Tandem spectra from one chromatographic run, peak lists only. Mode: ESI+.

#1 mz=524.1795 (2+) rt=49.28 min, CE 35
459.679=100%
450.804=93%
486.808=27%
740.318=16%
308.184=16%
441.806=12%
460.384=11%
408.303=8%
593.223=7%
178.955=6%
515.384=6%
395.247=4%
422.279=4%
722.435=4%

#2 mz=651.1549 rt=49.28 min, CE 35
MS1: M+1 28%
271.097=100%
519.267=62%
565.215=6%
433.239=5%

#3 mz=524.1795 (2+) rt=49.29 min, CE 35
459.897=100%
450.941=70%
486.868=24%
308.095=13%
740.248=9%
441.927=9%
515.317=9%
395.313=6%
408.323=6%
593.370=5%
179.112=4%
741.416=4%

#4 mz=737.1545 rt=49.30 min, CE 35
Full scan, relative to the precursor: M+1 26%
271.078=100%
519.172=49%
272.080=34%
520.170=31%
651.220=10%
652.290=8%
489.213=5%

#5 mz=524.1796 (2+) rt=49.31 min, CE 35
459.771=100%
450.797=80%
486.830=25%
740.275=15%
308.168=13%
441.717=10%
408.140=7%
593.382=6%
395.243=5%
422.271=5%

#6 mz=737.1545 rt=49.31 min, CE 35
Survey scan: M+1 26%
271.149=100%
520.224=77%
272.162=75%
519.199=29%
652.233=21%
521.273=8%
490.253=7%
720.188=5%
434.149=5%
694.241=5%
273.197=5%
489.373=4%

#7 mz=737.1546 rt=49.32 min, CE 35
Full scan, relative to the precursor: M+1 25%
271.074=100%
519.176=55%
651.279=11%
489.240=5%

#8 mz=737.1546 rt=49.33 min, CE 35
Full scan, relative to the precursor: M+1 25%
271.141=100%
519.202=46%
272.080=39%
520.257=38%
652.292=11%
651.243=8%
489.120=4%

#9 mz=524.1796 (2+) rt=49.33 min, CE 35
459.781=100%
450.814=89%
486.852=27%
308.127=16%
740.401=14%
441.772=11%
408.278=8%
515.407=8%
593.270=6%
422.332=5%

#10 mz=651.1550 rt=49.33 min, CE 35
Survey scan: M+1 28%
271.100=100%
519.271=62%
433.153=6%
565.196=5%

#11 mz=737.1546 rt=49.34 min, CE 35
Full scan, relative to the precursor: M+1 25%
271.147=100%
520.196=81%
272.126=79%
519.184=29%
652.247=21%
490.253=7%
521.215=6%
720.201=6%
694.189=4%
434.220=4%

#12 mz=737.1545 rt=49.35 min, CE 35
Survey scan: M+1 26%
271.076=100%
519.184=56%
651.280=12%
489.295=6%
433.112=4%

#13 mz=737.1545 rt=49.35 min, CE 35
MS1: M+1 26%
271.115=100%
519.192=52%
272.133=23%
520.199=20%
651.206=13%
652.215=6%
489.226=5%
433.050=4%

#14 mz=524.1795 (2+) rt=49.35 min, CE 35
459.771=100%
450.784=80%
486.765=24%
740.386=16%
308.178=15%
441.843=12%
515.243=9%
593.360=5%
408.192=5%
422.364=5%
722.291=5%
395.241=4%

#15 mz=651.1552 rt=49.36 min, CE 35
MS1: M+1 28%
271.116=100%
519.141=67%
433.213=6%
565.164=5%

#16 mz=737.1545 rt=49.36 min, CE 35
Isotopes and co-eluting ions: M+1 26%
271.132=100%
520.220=83%
272.124=79%
519.225=32%
652.191=21%
490.209=9%
521.185=7%
720.120=6%
434.145=5%
273.188=4%

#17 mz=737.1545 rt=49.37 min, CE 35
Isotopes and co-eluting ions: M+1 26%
271.110=100%
519.182=56%
651.195=12%
489.300=6%
433.212=5%

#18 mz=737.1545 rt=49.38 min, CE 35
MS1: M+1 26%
271.090=100%
519.193=54%
272.089=32%
520.203=28%
651.236=11%
652.194=7%
489.131=5%

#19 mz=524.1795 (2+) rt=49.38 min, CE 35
459.772=100%
450.746=91%
486.854=27%
740.374=14%
308.171=14%
515.354=13%
451.393=11%
441.661=9%
408.166=8%
395.205=7%
593.206=6%
422.185=5%
722.311=5%
179.077=5%
386.368=4%

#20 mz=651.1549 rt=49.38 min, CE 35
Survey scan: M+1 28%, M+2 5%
271.069=100%
519.167=58%
433.154=5%
565.160=5%

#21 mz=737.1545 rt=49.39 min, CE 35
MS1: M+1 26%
271.133=100%
520.170=77%
272.106=72%
519.228=27%
652.094=21%
490.292=7%
720.167=5%
521.296=5%
434.172=4%

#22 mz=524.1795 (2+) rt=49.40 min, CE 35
459.760=100%
450.726=90%
486.797=30%
515.361=19%
740.327=19%
308.166=17%
451.406=11%
441.873=10%
408.251=9%
593.247=8%
179.088=6%
422.301=6%
722.398=5%
395.339=5%

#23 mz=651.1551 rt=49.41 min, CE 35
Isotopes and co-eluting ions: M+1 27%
271.095=100%
519.259=62%
433.104=5%
565.207=5%

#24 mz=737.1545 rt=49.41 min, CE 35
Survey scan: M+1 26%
271.153=100%
520.188=79%
272.107=76%
519.239=27%
652.241=17%
490.279=8%
521.250=7%
720.198=7%
651.585=7%
273.209=4%

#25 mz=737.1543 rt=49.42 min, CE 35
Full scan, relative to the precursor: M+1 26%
271.063=100%
519.181=57%
651.258=12%
489.244=5%
433.208=5%

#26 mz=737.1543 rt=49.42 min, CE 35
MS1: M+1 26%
271.087=100%
519.171=56%
272.068=22%
520.284=19%
651.245=11%
652.182=5%
489.214=5%

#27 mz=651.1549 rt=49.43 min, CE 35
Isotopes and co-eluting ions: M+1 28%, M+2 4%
271.079=100%
519.145=62%
433.186=5%
565.290=4%

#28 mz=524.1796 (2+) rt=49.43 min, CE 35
450.825=100%
459.753=93%
486.801=19%
740.373=15%
308.117=13%
441.864=12%
408.176=11%
515.255=11%
593.325=6%
395.338=5%
422.233=5%
386.220=5%
179.035=4%

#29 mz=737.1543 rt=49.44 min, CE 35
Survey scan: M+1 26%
271.139=100%
272.116=78%
520.211=78%
519.201=28%
652.214=19%
490.227=8%
521.244=5%
720.211=5%

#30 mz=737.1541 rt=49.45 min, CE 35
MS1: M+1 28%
271.084=100%
519.231=52%
651.242=11%
489.251=6%

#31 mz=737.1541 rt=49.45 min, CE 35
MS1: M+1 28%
271.130=100%
519.211=58%
651.197=11%
272.130=10%
520.272=10%
489.221=7%

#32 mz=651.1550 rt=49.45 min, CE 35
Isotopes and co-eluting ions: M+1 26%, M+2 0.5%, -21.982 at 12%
271.098=100%
519.289=63%
433.191=5%
565.164=5%

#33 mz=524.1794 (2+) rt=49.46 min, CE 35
450.818=100%
459.765=95%
486.834=22%
740.297=16%
308.121=15%
515.285=11%
441.808=10%
408.249=8%
593.409=6%
422.252=6%
179.072=4%
395.339=4%
748.382=4%

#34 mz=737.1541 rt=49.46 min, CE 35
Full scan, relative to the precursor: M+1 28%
271.126=100%
520.215=83%
272.136=81%
519.214=28%
652.208=18%
490.293=10%
521.276=9%
273.098=7%
720.170=6%
434.123=4%
489.235=4%
651.431=4%

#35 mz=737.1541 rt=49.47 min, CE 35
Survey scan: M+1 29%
271.059=100%
519.172=53%
651.234=11%
489.333=5%

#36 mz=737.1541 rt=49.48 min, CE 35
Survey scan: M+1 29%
271.110=100%
519.196=50%
272.111=26%
520.275=24%
651.177=11%
489.163=6%
652.267=5%

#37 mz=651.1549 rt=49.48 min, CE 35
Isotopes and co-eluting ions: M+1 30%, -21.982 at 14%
271.091=100%
519.155=59%
433.157=4%
565.108=4%

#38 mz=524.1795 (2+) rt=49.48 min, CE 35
450.829=100%
459.799=89%
486.854=25%
740.337=15%
308.137=12%
515.209=11%
441.935=10%
593.281=7%
408.228=6%
422.378=5%
771.325=5%
395.252=4%
722.384=4%

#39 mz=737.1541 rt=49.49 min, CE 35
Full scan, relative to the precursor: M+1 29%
271.131=100%
272.100=76%
520.211=75%
519.209=29%
652.229=16%
521.140=10%
490.225=9%
273.117=6%
720.178=5%
434.180=4%
489.336=4%

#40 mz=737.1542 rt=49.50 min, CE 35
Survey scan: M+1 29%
271.061=100%
519.147=52%
651.154=9%
489.279=6%

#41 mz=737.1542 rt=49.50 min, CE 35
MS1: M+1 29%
271.117=100%
519.168=54%
651.215=10%
272.105=9%
520.259=9%
489.234=6%

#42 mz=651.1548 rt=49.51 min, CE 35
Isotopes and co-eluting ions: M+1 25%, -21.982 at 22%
271.061=100%
519.164=63%
433.255=5%
565.167=5%

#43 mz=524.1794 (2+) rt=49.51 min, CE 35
459.799=100%
450.772=99%
486.794=25%
515.306=15%
308.200=14%
740.276=13%
441.703=8%
408.182=8%
395.257=7%
179.087=6%
593.279=5%

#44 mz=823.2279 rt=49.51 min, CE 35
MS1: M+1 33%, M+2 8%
519.156=100%
271.168=74%
433.219=10%
575.356=6%

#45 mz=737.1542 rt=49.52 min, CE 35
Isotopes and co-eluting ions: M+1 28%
271.092=100%
519.204=46%
651.278=8%
489.234=5%

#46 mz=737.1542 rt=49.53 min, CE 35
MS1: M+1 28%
271.113=100%
519.159=50%
272.115=14%
520.287=12%
651.192=8%
489.232=6%

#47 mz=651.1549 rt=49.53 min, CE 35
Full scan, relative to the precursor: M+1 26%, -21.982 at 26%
271.076=100%
519.162=60%
433.117=5%
565.179=5%

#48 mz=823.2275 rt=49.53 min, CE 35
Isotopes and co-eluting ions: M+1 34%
519.213=100%
271.064=67%
433.150=11%
575.346=9%

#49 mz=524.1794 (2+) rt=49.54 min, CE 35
459.752=100%
450.820=95%
486.867=24%
308.117=16%
515.262=15%
740.313=15%
408.272=9%
441.847=8%
593.242=6%
395.170=5%
386.282=5%
179.092=5%

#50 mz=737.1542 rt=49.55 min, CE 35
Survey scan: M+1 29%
271.105=100%
519.165=44%
651.270=8%
489.171=6%

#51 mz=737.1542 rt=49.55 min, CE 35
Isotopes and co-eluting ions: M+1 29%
271.116=100%
519.190=49%
272.193=10%
651.229=9%
520.194=9%
489.218=6%
605.233=4%

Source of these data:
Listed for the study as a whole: Petroselinum crispum, blank sample
MS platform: LTQ-FT (Thermo Fisher Scientific)
Sample: treatment: cultivation shelf grown; organism: Petroselinum crispum; cultivar: Paramount; tissue: root
Study: LC-MS analysis of parsley
